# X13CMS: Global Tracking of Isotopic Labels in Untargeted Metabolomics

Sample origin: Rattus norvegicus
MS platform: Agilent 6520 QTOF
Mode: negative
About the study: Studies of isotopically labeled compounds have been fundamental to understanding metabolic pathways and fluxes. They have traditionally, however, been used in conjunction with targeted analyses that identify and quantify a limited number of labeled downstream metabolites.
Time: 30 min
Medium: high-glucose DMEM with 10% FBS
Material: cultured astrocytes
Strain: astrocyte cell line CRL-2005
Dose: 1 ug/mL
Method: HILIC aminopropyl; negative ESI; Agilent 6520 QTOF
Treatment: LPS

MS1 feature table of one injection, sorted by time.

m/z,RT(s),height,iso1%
233.977,1466,4.5e3,-
379.918,1466,4.4e3,-
301.235,1466,3.9e3,-
515.891,1466,3.4e3,-
369.125,1466,3.1e3,-
331.994,1466,2.9e3,-
598.928,1466,2.8e3,-
415.956,1466,2.7e3,-
385.099,1466,2.6e3,-
363.943,1467,9.4e3,-
264.008,1467,8.0e3,-
317.938,1467,3.0e3,-
218.003,1467,2.9e3,-
249.952,1467,2.3e3,-
498.991,1467,2.3e3,-
279.982,1468,1.0e4,-
446.979,1468,7.7e3,-
295.957,1468,5.9e3,-
514.965,1468,4.3e3,-
431.005,1468,5.8e3,-
462.953,1468,4.0e3,-
530.941,1468,4.0e3,-
504.011,1468,2.6e3,-
436.951,1468,2.3e3,-
187.990,1469,5.9e3,-
347.043,1469,5.5e3,-
514.039,1469,3.5e3,-
144.065,1469,2.9e3,-
598.003,1469,2.8e3,-
400.974,1469,2.5e3,-
240.047,1470,8.7e3,-
256.021,1470,5.5e3,-
352.986,1470,4.6e3,-
377.960,1470,4.1e3,-
613.975,1470,3.0e3,-
445.944,1470,2.2e3,-
378.992,1471,8.3e3,-
519.984,1471,3.4e3,-
361.982,1471,3.2e3,-
463.021,1471,2.7e3,-
545.989,1471,2.6e3,-
461.920,1471,2.3e3,-
363.018,1472,9.1e3,-
597.993,1472,2.7e3,-
302.142,1472,2.6e3,-
321.058,1472,2.3e3,-
354.985,1472,2.2e3,-
462.027,1473,1.0e4,-
597.075,1473,3.9e3,39
368.963,1473,3.8e3,-
447.050,1473,3.7e3,-
324.126,1473,2.3e3,-
613.047,1474,5.4e3,39
530.014,1474,5.1e3,-
629.014,1474,2.8e3,-
258.076,1474,2.5e3,-
430.080,1475,5.8e3,-
376.001,1475,3.7e3,-
528.980,1476,2.8e3,-
293.997,1477,5.8e3,-
308.096,1477,5.0e3,-
309.973,1477,3.6e3,-
305.083,1477,3.0e3,-
544.009,1477,2.5e3,-
544.959,1477,2.5e3,-
476.968,1477,2.5e3,-
278.023,1478,4.5e3,-
317.013,1478,3.5e3,-
354.119,1478,3.3e3,-
459.959,1478,2.4e3,-
460.994,1479,4.7e3,-
308.940,1479,2.5e3,-
340.104,1480,7.4e3,-
144.974,1480,4.8e3,-
445.018,1480,3.5e3,-
375.999,1481,4.2e3,-
393.001,1481,3.5e3,-
165.991,1482,4.3e3,-
393.004,1482,3.9e3,-
150.016,1484,5.6e3,-
542.995,1484,2.6e3,-
557.008,1484,2.5e3,-
339.119,1484,2.4e3,-
143.978,1484,2.3e3,-
377.032,1484,4.7e3,-
391.975,1485,4.9e3,-
475.006,1485,3.7e3,-
309.976,1485,3.1e3,-
224.021,1486,4.9e3,-
361.058,1486,3.3e3,-
459.033,1486,2.9e3,-
407.954,1486,2.6e3,-
490.979,1486,2.4e3,-
308.012,1487,7.5e3,-
323.986,1487,4.5e3,-
421.962,1489,2.7e3,-
473.977,1490,3.5e3,-
407.960,1490,2.3e3,-
211.042,1491,6.9e3,-
292.039,1493,6.0e3,19
247.993,1493,2.9e3,-
489.955,1493,2.7e3,-
405.988,1494,5.7e3,-
390.015,1495,4.5e3,-
487.992,1497,3.1e3,-
420.939,1497,2.8e3,-
322.955,1498,5.2e3,-
130.086,1498,4.4e3,-
388.983,1498,2.2e3,-
307.144,1499,2.4e3,-
292.963,1499,2.3e3,-
240.952,1499,2.3e3,-
209.002,1500,5.4e3,-
224.978,1501,5.9e3,-
132.946,1501,4.1e3,-
338.945,1501,2.3e3,-
155.061,1504,2.4e3,-
420.942,1505,3.0e3,-
116.972,1506,7.3e3,-
306.979,1506,5.7e3,-
118.968,1507,3.0e3,-
254.965,1508,6.2e3,-
404.958,1508,3.9e3,-
171.026,1508,3.4e3,-
352.943,1510,4.7e3,-
225.090,1510,3.5e3,-
211.050,1510,3.2e3,-
336.968,1512,9.3e3,-
418.971,1512,5.8e3,-
278.982,1512,2.4e3,-
338.950,1512,2.4e3,-
516.949,1512,2.2e3,-
312.094,1513,6.1e3,-
291.005,1513,3.1e3,-
388.980,1514,2.7e3,-
255.104,1514,2.3e3,-
296.120,1515,8.5e3,-
257.068,1515,6.2e3,-
434.945,1515,4.6e3,-
255.100,1518,2.5e3,-
273.085,1520,2.6e3,-
376.966,1521,2.2e3,-
278.984,1521,2.2e3,-
341.049,1522,4.5e3,-
214.086,1522,3.3e3,-
439.023,1522,2.8e3,-
219.029,1523,3.3e3,-
211.059,1523,3.0e3,-
157.993,1524,8.9e3,-
75.009,1524,2.5e3,-
505.053,1526,3.8e3,-
521.026,1526,2.9e3,-
146.045,1527,4.8e3,-
203.055,1527,4.4e3,-
409.041,1527,3.2e3,-
397.147,1527,2.3e3,-
497.247,1527,2.3e3,-
395.185,1528,3.1e3,-
257.090,1529,6.0e3,-
393.061,1529,3.3e3,-
283.066,1529,2.7e3,-
309.102,1530,8.4e3,-
441.231,1530,2.5e3,-
201.055,1530,2.3e3,-
411.161,1532,4.2e3,-
325.075,1533,9.1e3,-
489.079,1533,2.8e3,-
241.084,1534,7.0e3,-
245.067,1534,4.9e3,-
227.193,1534,3.7e3,-
491.038,1534,2.6e3,-
217.004,1534,2.3e3,-
311.061,1535,3.6e3,-
407.077,1536,6.5e3,-
423.051,1537,5.7e3,-
388.981,1537,2.5e3,-
225.095,1539,8.1e3,17
295.091,1540,3.8e3,-
391.104,1541,2.9e3,-
255.100,1541,2.3e3,-
493.162,1542,2.3e3,-
331.172,1542,2.3e3,-
185.085,1543,4.6e3,-
371.181,1544,7.4e3,-
399.221,1545,2.5e3,-
295.088,1551,2.9e3,-
356.182,1552,4.4e3,-
358.170,1552,2.8e3,-
404.963,1552,2.2e3,-
281.073,1553,2.3e3,-
257.068,1555,6.4e3,-
271.083,1556,8.6e3,-
325.156,1556,6.2e3,-
277.119,1557,2.3e3,-
299.158,1559,2.4e3,-
224.980,1562,2.7e3,-
257.104,1564,4.6e3,-
283.063,1564,2.3e3,-
167.067,1564,2.2e3,-
257.069,1566,6.9e3,-
192.068,1567,3.7e3,-
285.098,1568,5.7e3,-
305.021,1571,7.2e3,-
193.052,1573,9.1e3,-
211.062,1573,2.9e3,-
360.985,1574,2.3e3,-
225.087,1575,3.1e3,-
270.093,1575,2.3e3,-
402.997,1575,4.1e3,-
196.069,1580,3.2e3,-
257.072,1584,7.3e3,-
360.977,1586,2.2e3,-
256.084,1587,3.5e3,-
225.084,1587,2.8e3,-
376.960,1594,2.9e3,-
250.075,1594,2.2e3,-
343.149,1598,2.3e3,-
227.196,1603,2.3e3,-
294.960,1604,3.0e3,-
315.110,1605,2.6e3,-
313.176,1605,2.5e3,-
376.962,1607,2.3e3,-
179.053,1609,8.5e3,-
161.044,1611,3.1e3,-
278.983,1621,3.4e3,-
360.983,1622,2.7e3,-
376.955,1624,2.3e3,-
151.025,1628,1.0e4,-
360.988,1632,2.4e3,-
286.059,1634,8.0e3,-
360.985,1651,2.5e3,-
118.049,1660,6.7e3,-
325.062,1661,2.7e3,-
301.094,1664,5.4e3,24
325.158,1669,2.7e3,-
269.085,1670,5.4e3,-
275.105,1673,2.3e3,-
283.032,1674,2.3e3,-
299.003,1675,5.1e3,-
299.074,1676,2.7e3,-
143.021,1677,4.2e3,-
315.105,1678,2.9e3,-
263.008,1679,3.2e3,-
136.033,1679,3.0e3,-
256.987,1681,2.3e3,-
185.084,1682,2.2e3,-
142.983,1683,4.7e3,-
256.990,1683,2.6e3,-
192.955,1685,5.8e3,-
116.966,1686,3.0e3,-
246.979,1686,2.3e3,-
198.966,1690,2.5e3,-
181.007,1691,8.7e3,-
116.964,1691,3.6e3,-
214.938,1691,2.5e3,-
176.042,1691,2.5e3,-
164.976,1691,2.3e3,-
60.994,1692,2.6e3,-
100.985,1693,2.3e3,-
196.982,1695,5.0e3,-
180.951,1695,2.4e3,-
114.980,1697,6.3e3,-
262.954,1697,3.4e3,-
56.996,1697,3.0e3,-
202.026,1698,3.5e3,-
116.967,1700,3.0e3,-
174.990,1703,6.2e3,-
283.028,1703,2.6e3,-
142.983,1707,3.7e3,-
256.990,1708,2.9e3,-
203.018,1709,3.3e3,-
182.055,1709,2.6e3,-
236.990,1711,3.7e3,-
198.968,1711,2.3e3,-
218.005,1712,2.7e3,-
243.071,1712,2.3e3,-
258.984,1713,3.1e3,-
203.017,1719,3.1e3,-
278.984,1728,2.6e3,-
342.117,1729,2.5e3,-
262.953,1734,2.5e3,-
263.008,1737,2.5e3,-
143.009,1740,3.8e3,-
143.023,1749,3.5e3,-
291.089,1750,2.4e3,-
301.093,1756,4.0e3,-
269.085,1756,2.8e3,-
143.010,1759,4.0e3,-
325.056,1762,2.7e3,-
158.988,1763,6.4e3,-
120.016,1767,2.5e3,-
120.012,1773,2.4e3,-
262.953,1773,2.2e3,-
389.115,1777,2.5e3,-
143.016,1779,4.2e3,-
280.101,1784,8.6e3,-
217.079,1785,2.3e3,-
83.025,1789,5.0e3,-
263.000,1791,2.4e3,-
196.054,1795,2.4e3,-
120.016,1801,2.4e3,-
262.999,1806,2.3e3,-
287.050,1830,2.6e3,-
274.058,1830,2.3e3,-
144.989,1843,2.4e3,-
120.016,1844,2.2e3,-
143.022,1847,3.7e3,-
254.959,1848,3.2e3,-
252.970,1849,4.1e3,-
308.098,1850,6.9e3,23
242.050,1857,2.3e3,-
247.039,1860,3.8e3,-
314.975,1861,3.0e3,-
215.031,1862,6.0e3,-
374.988,1866,5.2e3,-
252.968,1867,5.5e3,-
218.005,1868,9.6e3,-
143.023,1868,3.4e3,-
241.014,1868,2.5e3,-
334.965,1870,3.1e3,-
219.003,1870,3.1e3,-
338.995,1871,2.6e3,-
256.993,1872,6.4e3,-
343.033,1872,2.3e3,-
220.994,1873,3.1e3,-
143.025,1877,3.9e3,-
173.005,1880,3.4e3,-
416.968,1881,2.7e3,-
332.981,1881,2.4e3,-
187.008,1883,3.3e3,-
284.028,1885,2.6e3,-
359.011,1886,5.8e3,-
254.954,1886,4.1e3,-
381.003,1886,3.2e3,-
173.956,1886,2.7e3,-
285.024,1886,2.3e3,-
256.992,1889,7.0e3,-
317.000,1891,3.1e3,-
283.026,1892,8.3e3,-
208.934,1892,2.4e3,-
343.034,1894,3.1e3,-
394.976,1894,2.5e3,-
161.042,1896,2.3e3,-
237.991,1897,5.2e3,-
258.979,1901,3.7e3,-
318.992,1903,5.2e3,-
241.008,1904,2.8e3,-
159.011,1905,9.2e3,-
154.946,1908,2.9e3,-
221.054,1909,3.8e3,-
241.014,1913,2.8e3,-
156.002,1926,4.0e3,-
68.996,1928,5.7e3,-
143.024,1944,3.3e3,-
267.071,1947,2.8e3,-
143.023,1954,3.0e3,-
333.056,1959,7.5e3,-
193.046,1959,6.1e3,16
178.970,1960,2.2e3,-
274.058,1961,2.7e3,-
198.962,1963,2.5e3,-
256.992,1964,2.9e3,-
207.067,1965,8.3e3,-
95.980,1965,4.6e3,-
176.043,1965,2.3e3,-
100.985,1969,5.2e3,-
117.003,1969,2.2e3,-
56.996,1970,5.1e3,-
132.981,1970,2.9e3,-
134.970,1971,5.2e3,-
116.961,1973,4.1e3,-
150.943,1973,2.3e3,-
169.985,1977,2.5e3,-
98.971,1978,2.2e3,-
208.019,1979,2.6e3,-
214.028,1980,6.6e3,-
456.077,1983,2.5e3,-
472.059,1983,2.3e3,-
339.017,1984,5.5e3,-
318.040,1985,2.3e3,-
244.015,1985,8.9e3,-
323.042,1985,7.5e3,-
229.043,1986,2.5e3,-
486.067,1987,6.3e3,-
492.074,1987,3.1e3,-
470.092,1988,6.2e3,-
339.022,1989,4.5e3,-
464.080,1989,3.9e3,-
508.050,1990,3.2e3,-
115.002,1991,6.5e3,-
484.105,1993,5.7e3,-
500.079,1995,7.7e3,-
522.062,1996,4.3e3,-
478.092,1996,3.9e3,-
293.097,1997,4.5e3,-
506.089,1997,3.6e3,-
369.004,1997,2.4e3,-
333.051,1998,4.4e3,-
338.061,2000,4.1e3,-
359.041,2000,2.7e3,-
